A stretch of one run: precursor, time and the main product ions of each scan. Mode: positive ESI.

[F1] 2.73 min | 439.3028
Peak m/z	rel_int %
70.065	9
86.097	6
98.065	4
116.072	7
183.151	100
184.152	5
211.147	89
212.149	4
229.156	24
230.160	4
290.145	2
310.085	2
324.236	8
325.235	4
326.209	22
327.215	4
394.187	3

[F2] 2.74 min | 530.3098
Peak m/z	rel_int %
70.065	5
120.082	7
121.083	4
127.089	21
155.083	35
156.087	6
173.124	5
217.133	9
218.139	4
229.157	100
230.157	9
231.164	4
245.133	8
252.143	8
268.166	4
274.150	5
284.144	5
286.176	20
302.152	6
365.223	3
383.232	13
393.208	4

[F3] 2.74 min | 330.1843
Peak m/z	rel_int %
70.067	62
84.045	12
117.059	11
118.085	18
120.085	35
123.097	11
132.084	23
138.092	13
141.099	38
152.076	12
169.097	100
183.115	17
193.039	12
199.115	39
216.094	10
217.135	76
218.139	17
229.117	15
245.131	12
270.165	41
298.154	56
299.153	24

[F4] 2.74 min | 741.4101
Peak m/z	rel_int %
155.084	35
183.151	21
184.155	14
217.142	13
230.115	100
231.121	13
240.174	24
244.140	9
245.134	19
252.136	24
302.151	19
337.226	46
338.227	9
365.217	37
366.214	10
399.207	13
484.292	60
485.296	17
497.273	14
512.286	81
513.287	16
594.324	19

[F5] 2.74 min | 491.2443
Peak m/z	rel_int %
70.065	11
104.057	12
116.069	30
120.082	31
144.080	8
181.098	36
201.107	62
202.114	13
217.133	100
218.142	9
227.117	9
229.103	32
245.131	57
254.135	9
263.137	51
264.145	11
328.155	10
330.165	12
360.192	16
376.168	65
377.172	13
394.200	10

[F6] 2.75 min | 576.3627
Peak m/z	rel_int %
72.076	7
110.073	19
116.073	7
178.135	22
179.138	8
183.151	54
184.148	9
211.146	79
217.136	7
223.154	71
224.163	7
227.108	6
229.163	8
251.151	100
252.154	20
263.141	6
326.208	35
327.199	8
433.288	14
461.286	9
462.291	6
576.367	8

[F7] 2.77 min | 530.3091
Peak m/z	rel_int %
120.085	4
127.089	9
155.083	23
156.087	3
200.107	2
217.135	4
229.156	100
230.155	8
231.162	4
233.094	2
245.133	8
252.136	4
270.152	3
274.160	3
284.144	4
286.177	9
302.154	7
337.238	2
376.224	4
383.232	16
384.242	2
476.371	2

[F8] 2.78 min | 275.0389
Peak m/z	rel_int %
117.052	27
123.017	100
139.033	42
140.971	35
156.000	31
156.087	30
175.041	25
178.099	31
186.054	27
187.099	40
188.068	41
202.013	31
213.041	42
225.068	24
258.178	34

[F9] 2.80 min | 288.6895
Peak m/z	rel_int %
70.066	22
83.062	9
86.097	11
93.045	8
95.062	9
110.074	100
111.073	11
116.073	20
121.088	5
138.072	5
149.111	6
166.055	5
178.136	71
179.139	4
181.100	4
193.140	7
206.136	5
223.157	93
224.162	11
234.133	5
251.152	31
252.156	5

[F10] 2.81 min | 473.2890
Peak m/z	rel_int %
70.065	7
120.083	5
126.053	4
158.092	3
181.140	3
183.151	13
184.077	3
214.112	3
216.075	3
217.139	19
222.028	3
229.157	100
230.155	13
232.171	4
239.088	3
250.183	3
259.113	3
263.134	6
307.140	3
333.113	4
360.190	6
455.269	4

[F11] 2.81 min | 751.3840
Peak m/z	rel_int %
70.065	17
136.076	20
166.087	53
167.089	21
169.134	42
197.129	46
209.089	36
233.130	68
261.126	60
262.126	18
263.140	100
326.169	56
342.179	15
360.197	34
374.170	19
390.156	14
391.189	25
461.241	28
489.235	100
490.235	22
588.311	22
609.379	15

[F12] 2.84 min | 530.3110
Peak m/z	rel_int %
70.066	6
120.083	8
127.089	16
128.093	3
155.084	39
156.087	3
173.092	2
183.150	5
217.133	8
229.158	100
230.160	9
245.130	7
284.139	7
286.178	9
287.181	2
302.153	6
337.229	2
365.216	2
376.220	3
383.229	16
384.233	4
393.211	2

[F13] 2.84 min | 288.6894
Peak m/z	rel_int %
70.067	23
83.061	10
86.094	6
93.045	6
95.064	7
108.060	5
110.073	100
111.074	13
116.069	17
157.074	4
167.155	6
178.135	96
179.140	14
181.108	5
206.131	19
207.158	4
223.157	83
224.159	12
225.169	4
234.125	5
251.155	22
252.163	4

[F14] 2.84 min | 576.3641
Peak m/z	rel_int %
110.072	35
116.073	11
178.135	17
179.134	9
183.152	47
184.153	14
211.147	82
212.155	9
223.156	100
224.158	16
229.157	14
240.164	6
250.111	6
251.155	99
252.154	11
326.212	45
343.111	6
348.207	7
433.296	6
461.290	11
462.299	8
512.824	6

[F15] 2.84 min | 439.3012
Peak m/z	rel_int %
70.065	12
126.047	5
154.103	5
160.821	5
167.122	5
183.152	23
185.160	4
195.117	13
211.148	14
212.143	5
218.085	4
229.157	100
230.160	11
231.162	4
232.171	5
309.199	4
326.210	78
327.208	20
328.211	5
342.169	4
344.198	4
393.226	5

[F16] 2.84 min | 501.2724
Peak m/z	rel_int %
70.061	12
127.088	9
136.077	13
155.083	27
183.148	26
184.095	9
213.092	19
217.134	32
229.095	12
230.116	100
231.119	17
233.128	26
240.173	11
245.129	12
252.134	15
261.121	9
301.191	17
337.230	47
338.219	10
365.220	17
390.183	10
476.246	11

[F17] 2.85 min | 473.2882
Peak m/z	rel_int %
86.097	4
88.036	4
118.068	3
141.104	5
191.122	4
199.081	4
215.091	5
217.133	30
218.140	8
229.158	100
230.162	16
243.146	3
245.130	11
247.058	4
250.073	3
257.137	3
294.177	6
306.180	3
321.674	4
344.186	5
376.224	4
396.088	4

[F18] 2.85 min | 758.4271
Peak m/z	rel_int %
171.114	3
199.108	5
217.135	18
227.103	22
228.106	4
229.118	6
245.128	16
247.131	5
268.165	12
326.168	5
342.192	2
344.182	100
345.187	15
346.186	3
387.239	3
388.247	3
415.230	4
416.235	2
471.219	4
491.249	4
588.303	19
589.310	5

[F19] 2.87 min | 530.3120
Peak m/z	rel_int %
70.066	4
120.083	3
127.089	14
155.084	25
183.152	2
217.135	3
229.160	100
230.161	8
274.157	2
284.142	7
302.153	4
376.227	2

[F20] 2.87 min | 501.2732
Peak m/z	rel_int %
70.064	8
127.088	10
133.062	8
136.078	13
155.085	29
183.152	17
204.141	17
213.091	25
217.138	23
229.100	17
230.116	100
231.122	11
233.134	14
240.172	14
245.131	14
252.138	20
261.128	26
301.196	13
302.154	8
329.183	9
337.228	32
365.221	11

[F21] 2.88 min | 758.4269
Peak m/z	rel_int %
171.114	5
199.109	18
217.139	16
227.106	14
229.129	13
245.126	10
247.137	6
268.165	5
284.137	4
316.182	4
326.168	5
344.184	100
345.195	14
376.237	4
387.243	6
415.234	4
471.220	6
472.231	4
491.257	4
531.289	4
588.307	24
589.304	7

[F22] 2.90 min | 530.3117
Peak m/z	rel_int %
70.065	5
120.083	3
127.090	21
155.084	29
156.086	2
183.151	4
229.157	100
230.159	11
245.132	2
274.156	2
284.141	5
302.151	4
376.223	2

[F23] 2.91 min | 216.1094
Peak m/z	rel_int %
131.931	5
144.050	10
154.074	6
155.077	9
158.058	7
159.071	23
162.063	6
165.052	5
167.075	6
170.066	11
171.069	13
172.078	26
173.079	9
174.094	6
182.096	23
183.069	38
184.074	14
185.076	6
198.092	100
199.095	22
200.079	9
216.107	26

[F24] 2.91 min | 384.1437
Peak m/z	rel_int %
91.051	6
129.076	5
133.083	9
174.056	12
175.067	9
181.115	7
183.103	6
189.083	6
196.064	17
208.075	9
211.084	85
223.088	100
224.091	25
225.088	6
229.097	6
244.121	5
253.065	8
272.056	7
290.048	6
315.236	7
366.119	15
384.142	8

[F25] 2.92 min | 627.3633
Peak m/z	rel_int %
155.081	42
188.068	11
211.143	19
212.149	11
217.136	35
218.133	12
224.085	13
229.157	100
240.174	18
245.125	31
252.214	11
286.178	60
287.178	24
337.228	24
365.213	27
383.230	97
384.230	18
385.220	11
399.207	15
484.293	14
527.203	14
530.290	16

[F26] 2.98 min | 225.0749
Peak m/z	rel_int %
84.045	5
129.060	6
134.054	5
152.052	10
153.040	4
154.042	4
170.064	5
171.050	5
172.060	4
179.063	100
180.064	14
181.075	13
184.077	4
197.073	19
207.056	32
208.061	14

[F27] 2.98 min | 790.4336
Peak m/z	rel_int %
98.064	6
120.080	10
136.079	9
155.086	19
217.136	14
229.152	66
230.156	9
233.129	22
261.125	25
262.138	6
286.176	23
287.177	10
337.229	8
382.268	6
383.231	100
384.232	26
385.226	10
390.192	9
408.199	8
530.303	12
531.313	7
627.350	6

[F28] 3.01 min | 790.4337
Peak m/z	rel_int %
155.085	17
217.133	10
229.156	67
230.162	6
233.127	17
234.134	5
245.134	11
261.126	19
262.124	4
286.177	38
290.156	5
337.226	4
383.232	100
384.233	23
385.237	6
390.186	5
408.193	11
409.208	6
505.246	7
530.295	13
562.264	9
790.424	23

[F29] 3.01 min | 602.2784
Peak m/z	rel_int %
70.056	5
116.073	7
167.084	14
215.085	14
217.136	100
218.135	27
219.140	9
235.123	7
243.082	5
245.134	37
263.138	13
302.122	6
311.151	6
340.136	26
341.144	12
342.139	5
356.184	6
359.259	5
360.197	16
459.195	5
504.443	7
523.998	6

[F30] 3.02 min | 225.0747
Peak m/z	rel_int %
116.061	2
125.038	3
152.050	7
170.059	2
171.053	3
178.030	5
179.062	100
180.065	15
181.071	4
184.077	3
197.071	5
198.101	3
207.058	35
208.044	4
225.071	9

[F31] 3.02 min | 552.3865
Peak m/z	rel_int %
70.067	10
71.068	3
86.097	4
141.104	2
183.152	30
200.080	3
211.146	40
212.152	9
229.158	100
230.157	8
264.134	2
278.070	2
306.079	3
306.221	3
308.203	3
315.178	2
324.227	8
325.235	4
342.242	6
387.194	3
414.668	3
421.292	3

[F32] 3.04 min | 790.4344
Peak m/z	rel_int %
120.083	8
155.083	12
217.136	6
229.157	59
230.158	7
233.131	25
245.129	13
261.126	20
262.130	4
286.178	35
287.183	4
337.224	4
383.230	100
384.235	15
390.188	5
408.195	6
505.241	4
506.256	4
530.295	12
531.300	7
562.272	7
627.357	5

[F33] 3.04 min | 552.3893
Peak m/z	rel_int %
70.067	4
86.097	10
126.060	3
153.107	2
155.085	2
183.151	20
211.146	51
212.150	3
224.189	2
229.157	100
230.158	15
255.171	3
296.232	2
306.221	7
324.228	12
342.234	6
439.288	5
449.264	2

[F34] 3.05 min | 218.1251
Peak m/z	rel_int %
105.034	6
111.049	7
117.066	6
121.051	6
130.069	20
133.060	7
145.050	9
148.075	6
158.061	70
159.068	100
160.073	21
162.057	26
163.060	14
172.077	7
174.050	8
175.066	30
176.074	23
177.053	8
186.094	28
187.101	7
212.047	9
216.141	19

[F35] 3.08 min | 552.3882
Peak m/z	rel_int %
70.068	3
86.095	3
183.151	32
184.159	2
211.145	47
212.150	5
229.157	100
230.157	9
306.217	5
308.202	2
324.229	7
325.227	3
326.210	3
342.234	6
440.295	2

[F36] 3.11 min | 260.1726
Peak m/z	rel_int %
119.074	9
120.043	8
145.046	8
146.059	23
147.069	19
154.063	8
158.059	12
159.070	100
160.076	26
162.062	21
163.059	9
172.079	34
173.082	11
174.050	8
175.062	70
176.072	34
184.077	9
186.092	39
188.069	27
193.065	10
200.098	11
258.152	14

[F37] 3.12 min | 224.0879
Peak m/z	rel_int %
152.051	9
171.055	2
179.062	100
180.064	9
181.076	6
197.074	4
207.057	28
208.064	7

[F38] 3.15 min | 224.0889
Peak m/z	rel_int %
92.051	3
152.050	15
153.049	5
171.056	3
178.036	2
179.062	100
180.063	11
181.078	6
196.080	2
197.079	6
207.056	22
208.065	8
222.171	2

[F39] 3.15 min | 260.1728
Peak m/z	rel_int %
118.068	12
119.082	9
146.065	11
147.064	38
158.062	36
159.068	97
160.075	11
162.057	17
172.076	23
173.082	11
174.056	23
175.063	100
176.065	17
177.069	9
183.075	19
184.075	28
186.092	35
188.068	18
198.090	11
212.112	9
242.152	32
258.150	37

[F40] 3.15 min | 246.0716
Peak m/z	rel_int %
98.060	10
145.092	6
153.068	8
154.079	9
159.073	24
161.072	11
164.079	6
172.069	8
184.069	7
186.057	9
206.075	8
244.173	100

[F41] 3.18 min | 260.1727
Peak m/z	rel_int %
120.043	10
146.063	16
147.069	65
148.076	21
158.063	20
159.069	95
160.042	17
162.056	32
169.047	10
172.078	45
173.076	12
175.065	100
176.072	11
182.062	12
186.090	56
188.073	31
198.093	11
200.107	35
202.101	12
212.205	11
242.162	25
258.166	10

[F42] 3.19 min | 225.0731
Peak m/z	rel_int %
86.992	5
116.970	6
138.129	5
152.048	7
153.048	5
159.064	8
171.048	12
177.088	5
178.031	18
179.062	100
179.826	3
180.071	23
184.077	7
197.069	7
198.093	6
206.039	9
207.056	26
208.059	12
225.071	18

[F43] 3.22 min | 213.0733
Peak m/z	rel_int %
96.044	6
114.051	7
116.054	8
117.063	9
120.057	8
130.065	12
134.069	7
142.059	6
143.059	10
144.049	7
150.016	5
158.058	7
159.063	12
168.067	5
183.083	5
184.059	7
185.072	100
186.061	26
194.023	9
194.120	7
211.087	7

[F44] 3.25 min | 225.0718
Peak m/z	rel_int %
120.043	10
127.035	5
146.061	4
152.052	4
171.051	6
172.085	4
177.962	3
178.035	21
179.061	100
180.065	11
184.077	3
191.104	4
197.068	3
207.058	13
208.064	8

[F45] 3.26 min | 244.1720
Peak m/z	rel_int %
132.077	13
145.053	11
158.068	9
159.070	62
159.807	5
162.050	24
172.080	36
173.082	7
175.071	12
184.080	11
185.086	7
197.080	12
198.087	12
199.098	13
204.076	14
210.093	8
212.102	8
216.103	16
238.044	7
242.163	22
244.175	100

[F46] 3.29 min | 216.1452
Peak m/z	rel_int %
104.050	5
120.043	3
121.051	5
128.064	5
130.070	6
131.075	4
143.064	5
159.070	100
160.073	16
172.075	20
173.082	13
207.064	5

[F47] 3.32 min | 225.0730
Peak m/z	rel_int %
95.047	5
146.060	3
152.048	7
153.048	3
170.059	4
171.058	4
179.062	100
180.065	22
181.062	4
193.074	3
196.079	3
197.080	3
206.029	3
207.057	35
208.061	20
225.069	16

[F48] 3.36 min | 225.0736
Peak m/z	rel_int %
93.075	3
95.084	3
109.009	3
111.089	3
120.050	5
152.053	6
153.046	6
159.066	3
170.069	3
171.054	3
178.029	2
179.062	100
179.231	2
180.062	12
181.062	2
183.066	5
184.076	5
197.067	5
207.058	24
208.054	16
217.022	2
220.065	2

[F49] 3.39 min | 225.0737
Peak m/z	rel_int %
128.054	3
152.050	13
153.048	9
171.053	5
179.061	100
180.065	10
197.072	6
207.059	25
208.060	4
212.055	2

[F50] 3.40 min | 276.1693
Peak m/z	rel_int %
137.126	6
146.066	10
147.071	6
156.955	9
158.061	15
159.065	13
172.072	8
174.050	9
175.064	39
176.071	12
177.065	9
184.074	9
186.057	14
198.095	17
199.089	6
211.100	6
249.124	6
256.165	7
258.149	100
259.157	20
273.106	8
274.180	15

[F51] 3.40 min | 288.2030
Peak m/z	rel_int %
120.050	27
121.043	27
128.114	26
159.069	77
162.059	26
172.073	26
175.057	40
176.020	29
182.092	30
184.074	93
185.086	61
186.082	53
188.075	61
196.078	27
198.095	33
202.108	34
241.151	29
270.187	41
271.182	32
272.159	44
282.240	28
286.182	100

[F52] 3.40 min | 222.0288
Peak m/z	rel_int %
95.047	4
130.047	4
152.054	11
153.049	5
175.994	5
179.062	100
191.006	5
204.139	4
207.055	42

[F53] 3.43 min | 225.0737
Peak m/z	rel_int %
152.049	5
153.046	4
170.061	3
171.058	2
179.061	100
180.064	12
197.071	7
207.056	40
208.061	6

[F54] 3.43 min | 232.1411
Peak m/z	rel_int %
105.034	3
130.061	5
144.045	6
147.071	5
158.065	14
159.068	100
160.072	16
162.055	37
163.049	5
168.086	3
172.080	36
173.084	8
175.061	13
176.068	5
177.070	3
184.076	3
186.091	65
187.091	6
200.106	4
201.108	3
207.054	2
230.153	6

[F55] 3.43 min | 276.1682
Peak m/z	rel_int %
81.068	11
133.988	9
136.091	10
146.058	27
153.107	9
156.087	13
159.067	38
160.069	13
172.068	9
174.052	9
175.064	43
176.067	14
177.068	9
178.030	12
184.076	19
188.065	18
189.077	10
198.094	23
202.085	33
258.151	100
259.153	43
274.187	28

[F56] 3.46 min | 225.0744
Peak m/z	rel_int %
128.051	3
152.053	11
153.048	4
170.062	3
171.060	3
179.062	100
180.064	18
197.071	6
207.056	31
208.060	4

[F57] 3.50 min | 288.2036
Peak m/z	rel_int %
132.077	9
147.064	9
155.070	10
159.071	62
160.072	15
170.068	9
175.063	25
176.068	9
177.046	8
183.067	14
184.078	24
186.094	15
198.095	28
199.097	23
200.108	8
216.076	9
250.123	10
270.185	35
271.188	9
286.181	61
286.261	9
288.201	100

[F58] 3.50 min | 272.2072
Peak m/z	rel_int %
120.044	14
130.070	19
144.080	15
147.067	33
156.088	18
159.069	100
160.078	14
162.055	29
169.089	12
172.076	55
173.081	29
175.058	27
176.080	21
184.076	80
185.085	50
186.092	68
191.071	12
199.108	16
223.151	12
253.045	24
256.172	25
270.191	90

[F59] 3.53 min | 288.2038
Peak m/z	rel_int %
129.055	7
139.926	10
150.986	7
159.068	44
160.074	7
161.048	10
162.058	32
172.080	25
175.062	17
183.067	9
184.076	15
185.081	18
186.082	12
188.072	9
198.091	42
204.076	9
226.131	7
268.166	8
270.186	66
272.167	9
286.183	51
288.200	100

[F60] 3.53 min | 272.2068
Peak m/z	rel_int %
111.096	9
144.050	6
157.077	7
159.070	59
160.079	12
163.052	6
168.082	6
169.089	8
172.076	35
175.067	13
176.063	7
184.077	26
185.087	24
186.094	8
188.077	6
198.093	13
202.133	6
204.131	10
214.122	6
256.157	6
270.184	37
272.205	100

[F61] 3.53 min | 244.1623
Peak m/z	rel_int %
120.044	12
143.065	8
146.065	7
154.064	7
156.080	9
158.063	20
159.068	54
160.078	18
162.060	23
168.087	11
172.080	39
173.081	27
174.056	13
176.072	7
180.198	8
183.071	7
184.078	100
185.082	19
186.063	13
188.077	10
213.116	7
226.131	10

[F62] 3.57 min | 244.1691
Peak m/z	rel_int %
130.070	3
158.059	11
159.072	56
160.076	7
162.052	3
163.068	3
172.073	11
173.088	16
175.062	9
181.054	3
183.072	8
184.079	20
185.090	10
186.066	3
213.116	3
227.139	5
228.137	3
242.151	14
244.173	100

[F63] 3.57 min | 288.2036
Peak m/z	rel_int %
140.144	19
146.054	42
152.147	18
156.086	27
158.055	16
159.071	84
160.079	21
172.075	45
175.063	17
176.076	25
179.130	16
184.080	45
186.087	59
188.070	61
198.097	24
205.061	21
211.101	17
241.146	16
269.067	16
270.189	92
271.192	42
286.184	100

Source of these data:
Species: Pseudomonas aeruginosa
Acquired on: microTOF LC
Preparation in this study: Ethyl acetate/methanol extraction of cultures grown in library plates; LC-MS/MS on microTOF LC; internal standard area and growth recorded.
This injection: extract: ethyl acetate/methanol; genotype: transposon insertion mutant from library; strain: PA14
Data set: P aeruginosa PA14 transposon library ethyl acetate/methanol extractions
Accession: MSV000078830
